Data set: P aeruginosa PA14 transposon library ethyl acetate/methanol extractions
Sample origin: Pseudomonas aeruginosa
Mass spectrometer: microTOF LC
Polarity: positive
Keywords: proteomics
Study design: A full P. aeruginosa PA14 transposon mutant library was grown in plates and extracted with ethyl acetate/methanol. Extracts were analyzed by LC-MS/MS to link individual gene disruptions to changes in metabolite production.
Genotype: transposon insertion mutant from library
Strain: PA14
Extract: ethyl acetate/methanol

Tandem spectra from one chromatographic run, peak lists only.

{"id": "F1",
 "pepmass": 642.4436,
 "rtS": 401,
 "x": [89.063, 168.106, 111.120, 639.396, 177.117, 199.096, 440.235, 270.183, 292.744, 127.148],
 "ab": [100, 75, 67, 58, 50, 48, 45, 43, 43, 42]}

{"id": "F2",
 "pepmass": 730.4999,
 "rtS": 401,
 "x": [686.447, 685.435, 687.448, 688.449, 155.103, 135.000, 171.145, 397.749, 287.186, 353.920],
 "ab": [100, 51, 40, 9, 8, 7, 6, 6, 5, 5]}

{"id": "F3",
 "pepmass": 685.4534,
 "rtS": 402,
 "x": [465.300, 497.270, 639.930, 133.081, 419.230, 609.358, 144.073, 188.108, 382.303, 683.260],
 "ab": [100, 90, 69, 62, 62, 61, 56, 56, 56, 54]}

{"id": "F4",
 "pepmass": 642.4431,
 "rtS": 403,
 "x": [642.436, 537.347, 166.088, 485.340, 210.111, 314.762, 283.175, 640.527, 314.253, 371.156],
 "ab": [100, 9, 7, 7, 6, 6, 6, 5, 5, 5]}

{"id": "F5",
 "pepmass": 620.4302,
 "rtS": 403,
 "x": [177.113, 578.323, 590.064, 144.080, 89.063, 613.330, 287.144, 117.091, 199.097, 166.096],
 "ab": [100, 73, 71, 67, 65, 65, 61, 59, 55, 49]}

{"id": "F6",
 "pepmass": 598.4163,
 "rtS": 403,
 "x": [596.297, 89.069, 375.195, 243.129, 287.188, 270.183, 563.367, 146.061, 497.266],
 "ab": [100, 27, 27, 26, 24, 23, 21, 19, 19]}

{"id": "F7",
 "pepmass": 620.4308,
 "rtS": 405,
 "x": [377.215, 595.433, 385.363, 598.736, 419.304, 471.329, 479.250, 159.967, 177.134, 548.203],
 "ab": [100, 80, 76, 65, 59, 59, 59, 55, 47, 45]}

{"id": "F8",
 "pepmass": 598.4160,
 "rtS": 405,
 "x": [596.302, 166.099, 260.156, 305.155, 474.073, 73.032, 241.185, 523.269, 595.825, 144.073],
 "ab": [100, 33, 27, 25, 25, 24, 23, 21, 21, 20]}

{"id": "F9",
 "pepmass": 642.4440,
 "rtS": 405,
 "x": [377.204, 471.121, 144.078, 188.108, 598.377, 311.347, 283.182, 305.155, 371.168, 577.342],
 "ab": [100, 90, 79, 79, 79, 69, 62, 55, 52, 52]}

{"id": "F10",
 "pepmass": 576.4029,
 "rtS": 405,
 "x": [177.117, 116.018, 144.080, 302.222, 348.176, 102.073, 289.167, 288.182, 543.274, 533.306],
 "ab": [100, 81, 62, 49, 48, 43, 43, 42, 38, 36]}

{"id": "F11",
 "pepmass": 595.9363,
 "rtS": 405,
 "x": [177.115, 421.251, 166.089, 221.137, 378.214, 498.289, 471.342, 133.089, 85.096, 180.099],
 "ab": [100, 60, 57, 48, 48, 48, 46, 44, 43, 43]}

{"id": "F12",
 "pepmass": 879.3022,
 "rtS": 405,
 "x": [471.105, 172.117, 473.103, 472.111, 217.105, 116.054, 474.101, 128.149, 197.123, 286.029],
 "ab": [100, 48, 35, 30, 22, 14, 11, 6, 5, 5]}

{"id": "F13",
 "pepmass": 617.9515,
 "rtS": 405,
 "x": [177.117, 155.103, 89.063, 341.111, 309.322, 131.081, 188.117, 305.166, 113.064, 133.089],
 "ab": [100, 89, 67, 62, 60, 58, 58, 58, 55, 55]}

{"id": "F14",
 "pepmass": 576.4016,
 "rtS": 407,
 "x": [537.326, 102.066, 368.127, 276.167, 122.096, 574.152, 203.110, 303.142, 445.251, 323.105],
 "ab": [100, 78, 78, 76, 72, 72, 67, 67, 67, 63]}

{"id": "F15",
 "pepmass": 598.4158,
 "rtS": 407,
 "x": [596.304, 102.066, 146.099, 144.080, 289.166, 552.029, 166.087, 333.174, 466.262, 495.815],
 "ab": [100, 26, 25, 25, 24, 22, 20, 20, 19, 19]}

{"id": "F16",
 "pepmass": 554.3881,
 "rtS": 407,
 "x": [89.062, 133.083, 335.249, 378.212, 191.083, 551.377, 212.083, 271.189, 400.270, 340.322],
 "ab": [100, 81, 71, 71, 69, 69, 67, 67, 57, 52]}

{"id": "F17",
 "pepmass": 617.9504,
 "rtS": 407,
 "x": [133.083, 188.099, 144.074, 177.118, 333.186, 161.122, 576.376, 85.089, 166.088, 429.295],
 "ab": [100, 90, 68, 60, 60, 59, 51, 49, 47, 41]}

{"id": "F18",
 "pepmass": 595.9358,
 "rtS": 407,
 "x": [497.255, 177.117, 221.145, 298.212, 455.342, 213.152, 286.182, 469.364, 593.369, 545.295],
 "ab": [100, 97, 89, 78, 78, 76, 65, 65, 65, 62]}

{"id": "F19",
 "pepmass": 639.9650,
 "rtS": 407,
 "x": [288.192, 89.062, 298.212, 289.166, 160.072, 283.263, 329.218, 637.382, 256.232, 290.175],
 "ab": [100, 83, 80, 75, 70, 70, 60, 60, 58, 52]}

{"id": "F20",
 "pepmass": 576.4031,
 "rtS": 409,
 "x": [82.077, 261.123, 574.557, 133.092, 146.092, 221.146, 501.339, 124.083, 495.404, 445.203],
 "ab": [100, 98, 87, 76, 76, 76, 76, 71, 71, 67]}

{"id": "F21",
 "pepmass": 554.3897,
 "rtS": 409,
 "x": [145.084, 551.406, 472.131, 499.356, 239.140, 89.063, 155.071, 113.138, 552.370, 377.197],
 "ab": [100, 100, 91, 89, 83, 80, 80, 77, 74, 69]}

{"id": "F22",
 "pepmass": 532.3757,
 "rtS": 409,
 "x": [273.177, 171.145, 144.080, 530.470, 102.073, 199.159, 497.179, 476.379, 329.230, 222.808],
 "ab": [100, 89, 85, 80, 76, 76, 57, 52, 46, 41]}

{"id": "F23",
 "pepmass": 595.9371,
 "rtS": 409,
 "x": [166.090, 144.080, 177.113, 133.083, 497.279, 562.852, 421.239, 169.199, 256.171, 458.313],
 "ab": [100, 37, 31, 30, 28, 25, 24, 23, 23, 23]}

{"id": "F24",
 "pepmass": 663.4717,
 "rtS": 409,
 "x": [551.329, 495.268, 439.206, 383.144, 552.332, 607.395, 496.269, 384.146, 608.394, 251.045],
 "ab": [100, 85, 66, 39, 25, 23, 19, 13, 13, 9]}

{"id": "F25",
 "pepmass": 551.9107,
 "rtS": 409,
 "x": [177.114, 166.096, 89.057, 405.196, 422.115, 239.130, 463.253, 105.076, 216.094, 449.458],
 "ab": [100, 75, 68, 68, 63, 56, 54, 53, 53, 51]}

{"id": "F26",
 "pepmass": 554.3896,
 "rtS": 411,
 "x": [551.397, 552.383, 206.156, 258.155, 421.238, 133.083, 548.502, 426.198, 357.191, 444.298],
 "ab": [100, 88, 68, 55, 55, 46, 46, 45, 41, 41]}

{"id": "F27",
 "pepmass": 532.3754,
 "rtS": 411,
 "x": [525.342, 166.088, 529.394, 218.142, 481.276, 404.081, 274.148, 470.443, 475.059, 273.125],
 "ab": [100, 81, 71, 68, 66, 63, 54, 51, 51, 49]}

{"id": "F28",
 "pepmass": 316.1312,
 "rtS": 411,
 "x": [260.062, 262.063, 154.018, 107.051, 156.017, 175.062, 148.118, 119.086, 238.126, 147.080],
 "ab": [100, 29, 13, 10, 9, 9, 9, 8, 8, 8]}

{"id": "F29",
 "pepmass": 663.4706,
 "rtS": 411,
 "x": [495.270, 551.329, 439.205, 607.396, 496.270, 552.335, 383.144, 440.212, 327.076, 608.399],
 "ab": [100, 91, 65, 42, 40, 33, 30, 28, 15, 11]}

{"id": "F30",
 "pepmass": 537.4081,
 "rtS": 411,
 "x": [286.172, 369.211, 259.159, 131.081, 395.275, 211.128, 391.166, 534.307],
 "ab": [100, 84, 65, 54, 38, 33, 33, 30]}

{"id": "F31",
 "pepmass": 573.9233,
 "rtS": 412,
 "x": [166.096, 429.785, 154.128, 571.414, 133.089, 297.321, 570.333, 89.063, 487.308, 295.171],
 "ab": [100, 63, 57, 55, 53, 42, 42, 40, 40, 37]}

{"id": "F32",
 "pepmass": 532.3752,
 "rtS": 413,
 "x": [422.245, 85.107, 429.283, 155.111, 157.190, 173.077, 465.272, 143.011, 443.478, 530.409],
 "ab": [100, 89, 84, 82, 82, 74, 68, 63, 63, 63]}

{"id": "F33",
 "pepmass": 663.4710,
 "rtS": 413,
 "x": [495.268, 551.331, 439.207, 383.140, 496.271, 607.391, 552.333, 440.210, 608.399, 553.341],
 "ab": [100, 91, 63, 53, 46, 37, 34, 20, 12, 10]}

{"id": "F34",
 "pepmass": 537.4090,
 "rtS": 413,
 "x": [261.164, 162.038, 228.139, 534.380, 158.062, 369.193, 535.707, 260.171],
 "ab": [100, 89, 77, 77, 71, 69, 63, 54]}

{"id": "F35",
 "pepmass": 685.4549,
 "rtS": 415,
 "x": [643.297, 644.294, 553.339, 496.261, 168.007, 381.307, 441.204, 554.355, 645.308, 139.142],
 "ab": [100, 28, 15, 14, 9, 8, 8, 7, 7, 7]}

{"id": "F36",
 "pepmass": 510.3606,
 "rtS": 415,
 "x": [185.147, 111.039, 116.059, 172.114, 298.356, 441.320, 446.100, 301.082],
 "ab": [100, 91, 82, 79, 65, 65, 59, 56]}

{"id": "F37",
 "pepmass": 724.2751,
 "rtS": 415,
 "x": [685.438, 686.442, 683.235, 685.233, 684.238, 686.228, 667.204, 495.256, 333.038, 687.452],
 "ab": [100, 27, 18, 5, 4, 3, 3, 2, 2, 2]}

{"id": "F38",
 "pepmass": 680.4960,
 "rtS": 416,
 "x": [495.270, 551.331, 607.402, 663.442, 439.210, 552.342, 496.260, 383.149, 608.392, 643.307],
 "ab": [100, 76, 58, 54, 50, 49, 35, 33, 31, 26]}

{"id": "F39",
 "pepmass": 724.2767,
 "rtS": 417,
 "x": [685.443, 686.442, 683.240, 685.233, 684.241, 686.232, 667.206, 687.440, 627.169, 669.210],
 "ab": [100, 27, 15, 6, 4, 4, 3, 3, 2, 2]}

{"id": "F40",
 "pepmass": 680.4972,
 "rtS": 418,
 "x": [495.268, 607.393, 439.204, 551.326, 383.142, 608.396, 496.272, 440.215, 643.305, 552.330],
 "ab": [100, 63, 56, 42, 39, 34, 32, 25, 23, 23]}

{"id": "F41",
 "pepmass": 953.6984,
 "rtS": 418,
 "x": [288.200, 286.183, 287.187, 289.200, 953.685, 279.846, 685.419, 338.070, 450.326, 291.144],
 "ab": [100, 26, 22, 16, 10, 3, 3, 3, 2, 2]}

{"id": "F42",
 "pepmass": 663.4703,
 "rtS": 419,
 "x": [495.269, 551.331, 439.205, 496.268, 383.141, 607.397, 552.336, 440.212, 553.340, 608.398],
 "ab": [100, 85, 65, 41, 39, 28, 27, 21, 12, 11]}

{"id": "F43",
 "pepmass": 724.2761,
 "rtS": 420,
 "x": [685.436, 686.440, 683.234, 685.236, 684.244, 551.329, 687.438, 667.203, 686.237, 703.444],
 "ab": [100, 32, 18, 7, 4, 3, 2, 2, 2, 2]}

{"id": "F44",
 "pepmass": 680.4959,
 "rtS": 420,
 "x": [495.267, 551.332, 607.391, 439.206, 383.146, 608.405, 552.328, 663.464, 496.270, 440.208],
 "ab": [100, 69, 69, 47, 34, 26, 20, 18, 16, 15]}

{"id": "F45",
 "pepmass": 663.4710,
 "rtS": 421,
 "x": [495.267, 551.331, 439.204, 607.389, 496.268, 552.338, 440.208, 383.142, 608.401, 327.079],
 "ab": [100, 71, 51, 32, 32, 22, 18, 16, 15, 7]}

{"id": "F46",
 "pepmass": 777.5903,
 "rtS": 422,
 "x": [444.307, 444.800, 607.379, 364.236, 440.248, 495.262, 261.169],
 "ab": [100, 47, 19, 15, 13, 13, 11]}

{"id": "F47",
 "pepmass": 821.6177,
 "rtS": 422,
 "x": [160.076, 162.127, 685.443, 161.113, 757.137, 686.454, 488.349, 157.078, 219.206, 287.197],
 "ab": [100, 82, 79, 60, 57, 53, 51, 50, 47, 44]}

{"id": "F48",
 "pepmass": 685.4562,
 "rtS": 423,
 "x": [552.326, 497.269, 385.162, 634.537, 670.406, 657.430, 383.138, 113.063, 548.337],
 "ab": [100, 71, 67, 58, 48, 42, 39, 38, 38]}

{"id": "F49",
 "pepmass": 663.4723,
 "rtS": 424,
 "x": [495.271, 439.206, 551.329, 607.399, 383.138, 552.336, 496.275, 608.393, 440.211, 497.268],
 "ab": [100, 92, 85, 43, 37, 24, 22, 19, 19, 10]}

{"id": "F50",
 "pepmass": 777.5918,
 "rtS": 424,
 "x": [118.128, 175.095, 262.071, 662.441, 664.444, 113.077, 415.188, 209.104, 289.188, 443.330],
 "ab": [100, 64, 46, 46, 39, 37, 36, 34, 34, 32]}

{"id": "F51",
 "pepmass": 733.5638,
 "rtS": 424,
 "x": [689.451, 108.090, 607.400, 495.234, 730.500, 228.139, 440.221, 563.214, 660.539, 688.457],
 "ab": [100, 86, 86, 74, 74, 65, 65, 58, 56, 56]}

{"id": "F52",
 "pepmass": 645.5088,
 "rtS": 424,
 "x": [561.310, 309.199, 537.393, 642.531, 562.413, 129.989, 226.956, 544.522, 643.276, 307.195],
 "ab": [100, 80, 80, 65, 60, 57, 52, 52, 52, 50]}

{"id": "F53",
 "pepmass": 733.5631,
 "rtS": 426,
 "x": [439.207, 495.280, 551.337, 149.144, 689.444],
 "ab": [100, 87, 80, 73, 67]}

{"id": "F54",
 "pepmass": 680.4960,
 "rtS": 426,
 "x": [495.269, 551.328, 607.393, 552.340, 496.284, 439.210, 608.401, 383.142, 384.138, 644.761],
 "ab": [100, 49, 42, 42, 30, 29, 26, 17, 16, 15]}

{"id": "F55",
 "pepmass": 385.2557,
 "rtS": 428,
 "x": [273.122, 160.997, 274.123, 275.118, 118.974, 102.016, 356.107, 127.041, 231.113, 162.993],
 "ab": [100, 76, 16, 16, 16, 13, 5, 5, 4, 3]}

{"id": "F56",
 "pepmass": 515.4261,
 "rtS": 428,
 "x": [513.413, 143.016, 115.024, 161.029, 177.202, 172.122, 119.017, 473.296, 244.164, 89.007],
 "ab": [100, 23, 11, 7, 6, 6, 6, 6, 5, 5]}

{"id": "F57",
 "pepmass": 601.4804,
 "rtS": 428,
 "x": [537.406, 377.272, 411.289, 579.351, 598.393, 457.291, 286.199, 288.225],
 "ab": [100, 54, 43, 40, 38, 34, 31, 31]}

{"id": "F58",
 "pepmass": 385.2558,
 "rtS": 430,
 "x": [273.122, 160.997, 102.015, 274.121, 162.991, 118.976, 231.105, 232.104, 162.007, 120.979],
 "ab": [100, 46, 19, 15, 10, 8, 3, 2, 2, 2]}

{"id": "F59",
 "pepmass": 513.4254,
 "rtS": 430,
 "x": [143.018, 172.122, 426.856, 264.077, 261.164, 511.422],
 "ab": [100, 22, 18, 16, 15, 14]}

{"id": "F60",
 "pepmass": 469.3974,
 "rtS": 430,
 "x": [172.117, 467.291, 428.319, 286.032, 246.170, 116.048, 466.441, 215.167, 467.392, 268.028],
 "ab": [100, 38, 34, 32, 29, 27, 26, 23, 22, 21]}
